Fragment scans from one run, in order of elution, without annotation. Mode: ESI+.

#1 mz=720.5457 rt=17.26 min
{"moz": [720.5555, 703.5281, 605.5496],
 "relInt": [28, 4, 100]}

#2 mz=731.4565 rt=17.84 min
{"moz": [731.4581, 722.9445, 393.2944, 340.2890, 339.2883, 221.1375, 184.0733, 177.1131, 133.0865, 89.0617],
 "relInt": [100, 11, 2, 4, 3, 2, 4, 3, 5, 2]}

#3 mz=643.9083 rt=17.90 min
{"moz": [643.9071, 635.3965, 634.8914, 626.8881, 608.5647, 221.1366, 177.1115, 134.0880, 133.0856, 89.0611],
 "relInt": [100, 21, 4, 2, 2, 2, 6, 2, 9, 4]}

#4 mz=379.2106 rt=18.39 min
{"moz": [319.0021, 258.9629, 257.0011, 256.9639, 232.9631, 216.9500, 214.9540, 196.9425, 172.9422, 154.9337],
 "relInt": [6, 38, 13, 27, 6, 7, 100, 10, 6, 10]}

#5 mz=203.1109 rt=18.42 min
{"moz": [203.1087, 185.0918, 167.0824, 161.0650, 143.0560, 143.0189, 125.0711, 111.0057, 101.0085, 82.9985],
 "relInt": [19, 9, 11, 11, 63, 31, 11, 15, 97, 100]}

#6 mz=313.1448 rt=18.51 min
{"moz": [296.2387, 296.2084, 278.2215, 205.0880, 192.9097, 149.0219, 119.0845, 118.0839, 91.0555, 59.0633],
 "relInt": [8, 8, 8, 29, 11, 100, 7, 14, 87, 6]}

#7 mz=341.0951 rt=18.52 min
{"moz": [341.0979, 296.9671, 229.0499, 221.0193, 220.9439, 219.0144, 214.9532, 158.9949, 152.0648, 98.9761],
 "relInt": [100, 9, 5, 5, 15, 8, 8, 6, 8, 5]}

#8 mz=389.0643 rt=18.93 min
{"moz": [389.0645, 371.0541, 195.0356, 152.9884, 134.9776, 116.9681],
 "relInt": [6, 19, 100, 2, 4, 30]}

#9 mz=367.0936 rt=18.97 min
{"moz": [367.0919, 340.0831, 309.0417, 280.0992, 279.0898, 263.0160, 220.9704, 195.0398, 175.0096, 59.0626],
 "relInt": [82, 9, 100, 10, 5, 8, 2, 5, 3, 82]}

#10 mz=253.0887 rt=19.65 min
{"moz": [253.0899, 195.0361, 152.9899, 134.9786, 116.9680, 114.9534, 88.9375, 59.0627],
 "relInt": [11, 100, 3, 6, 70, 3, 2, 38]}

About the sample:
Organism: Mus musculus
Material: sciatic nerve
Genotype: wild type
Time: 36 weeks of age
Method: QTOF positive mode
Treatment: control diet
Strain: BKS (C57BLKS/J)
Study: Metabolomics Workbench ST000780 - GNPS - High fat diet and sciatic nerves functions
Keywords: Metabolomics Workbench, ST000780, MS analysis
